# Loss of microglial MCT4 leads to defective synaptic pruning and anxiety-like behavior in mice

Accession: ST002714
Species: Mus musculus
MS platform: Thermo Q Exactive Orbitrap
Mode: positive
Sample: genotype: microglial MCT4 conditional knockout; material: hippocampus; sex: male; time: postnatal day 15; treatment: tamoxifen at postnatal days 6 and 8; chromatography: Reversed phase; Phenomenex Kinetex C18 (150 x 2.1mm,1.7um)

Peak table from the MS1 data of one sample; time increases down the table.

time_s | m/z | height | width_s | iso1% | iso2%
112 | 397.325 | 3.6e4 | 5 | - | -
112 | 139.112 | 3.0e4 | 4 | - | -
112 | 81.045 | 2.1e5 | 10 | - | -
112 | 399.770 | 1.9e5 | 6 | 48 | -
112 | 299.633 | 1.5e5 | 2 | 54 | -
112 | 97.076 | 1.2e5 | 7 | - | -
112 | 406.759 | 5.8e4 | 6 | - | -
112 | 186.149 | 5.1e4 | 1 | - | -
112 | 126.022 | 4.3e4 | 6 | - | -
112 | 128.107 | 4.1e4 | 4 | - | -
112 | 211.133 | 4.1e4 | 7 | - | -
112 | 227.164 | 2.9e4 | 6 | - | -
112 | 84.508 | 1.2e5 | 3 | - | -
112 | 413.780 | 5.4e4 | 6 | - | -
112 | 84.619 | 5.0e4 | 3 | - | -
112 | 372.244 | 4.8e4 | 3 | - | -
112 | 650.440 | 4.2e4 | 4 | - | -
112 | 335.221 | 3.7e4 | 3 | - | -
112 | 444.257 | 3.4e4 | 4 | - | -
113 | 141.102 | 5.0e5 | 1 | - | -
113 | 544.340 | 4.9e5 | 3 | 31 | 13
113 | 494.325 | 4.0e5 | 3 | 27 | -
113 | 496.340 | 3.3e5 | 7 | - | -
113 | 430.748 | 2.7e5 | 5 | 57 | -
113 | 570.283 | 1.5e5 | 7 | - | -
113 | 420.764 | 1.2e5 | 5 | 61 | -
113 | 99.055 | 6.4e4 | 2 | - | -
113 | 566.322 | 5.2e4 | 2 | - | -
113 | 295.139 | 4.6e4 | 1 | - | -
113 | 330.228 | 4.4e4 | 6 | - | -
113 | 179.070 | 4.1e4 | 2 | - | -
113 | 407.276 | 3.5e4 | 5 | - | -
113 | 594.377 | 3.2e4 | 3 | - | -
113 | 209.154 | 3.2e4 | 3 | - | -
113 | 402.735 | 3.1e4 | 6 | - | -
113 | 258.280 | 2.8e4 | 2 | - | -
113 | 356.294 | 2.7e4 | 6 | - | -
113 | 143.082 | 2.6e4 | 3 | - | -
113 | 548.276 | 2.4e4 | 3 | - | -
113 | 884.543 | 2.2e4 | 4 | - | -
113 | 410.734 | 2.2e4 | 2 | - | -
113 | 524.371 | 5.5e5 | 7 | 29 | -
113 | 782.568 | 4.1e5 | 5 | 41 | -
113 | 526.293 | 4.1e5 | 4 | 30 | -
113 | 832.586 | 2.4e5 | 9 | - | -
113 | 522.356 | 1.5e5 | 7 | - | -
113 | 464.314 | 1.2e5 | 4 | - | -
113 | 610.336 | 9.8e4 | 5 | 33 | -
113 | 433.265 | 9.2e4 | 6 | 38 | -
113 | 415.763 | 9.1e4 | 5 | - | -
113 | 428.269 | 9.0e4 | 5 | - | -
113 | 426.358 | 7.4e4 | 5 | - | -
113 | 478.330 | 7.4e4 | 4 | - | -
113 | 480.309 | 6.9e4 | 6 | - | -
113 | 704.523 | 5.8e4 | 4 | - | -
113 | 809.582 | 5.2e4 | 5 | - | -
113 | 184.074 | 4.8e4 | 7 | - | -
113 | 793.558 | 4.7e4 | 15 | - | -
113 | 790.538 | 4.0e4 | 8 | - | -
113 | 423.264 | 3.5e4 | 5 | - | -
113 | 746.569 | 3.5e4 | 8 | - | -
113 | 744.555 | 3.5e4 | 3 | - | -
113 | 580.361 | 2.6e4 | 4 | - | -
113 | 87.044 | 2.4e4 | 4 | - | -
113 | 393.741 | 2.4e4 | 6 | - | -
113 | 354.933 | 2.1e4 | 3 | - | -
113 | 502.293 | 1.9e5 | 3 | - | -
113 | 756.554 | 1.3e5 | 5 | - | -
113 | 729.591 | 1.2e5 | 8 | - | -
113 | 732.555 | 1.1e5 | 8 | - | -
113 | 780.555 | 9.1e4 | 5 | 59 | -
113 | 828.553 | 8.8e4 | 5 | 50 | -
113 | 290.610 | 7.9e4 | 6 | - | -
113 | 771.576 | 3.2e4 | 3 | - | -
113 | 837.619 | 3.1e4 | 4 | - | -
114 | 101.071 | 4.9e5 | 7 | 5 | -
114 | 110.017 | 1.8e5 | 4 | - | -
114 | 732.610 | 7.2e4 | 5 | - | -
114 | 419.756 | 6.9e4 | 5 | - | -
114 | 332.331 | 6.9e4 | 5 | - | -
114 | 424.778 | 4.2e4 | 5 | - | -
114 | 357.302 | 4.0e4 | 3 | - | -
114 | 747.610 | 3.8e4 | 3 | - | -
114 | 187.134 | 3.3e4 | 5 | - | -
114 | 788.047 | 3.0e4 | 6 | - | -
114 | 776.558 | 3.0e4 | 14 | - | -
114 | 253.143 | 9.5e4 | 1 | - | -
114 | 235.133 | 3.9e4 | 1 | - | -
114 | 416.264 | 3.7e4 | 4 | - | -
114 | 407.260 | 3.2e4 | 4 | - | -
114 | 94.065 | 2.8e4 | 3 | - | -
114 | 205.060 | 4.3e5 | 1 | - | -
114 | 127.016 | 2.9e5 | 1 | - | -
114 | 228.136 | 1.8e5 | 1 | - | -
114 | 85.067 | 9.0e4 | 2 | - | -
114 | 750.544 | 8.4e4 | 8 | 56 | -
114 | 246.087 | 7.7e4 | 1 | - | -
114 | 131.035 | 7.2e4 | 3 | - | -
114 | 530.324 | 6.5e4 | 4 | - | -
114 | 752.559 | 6.0e4 | 15 | - | -
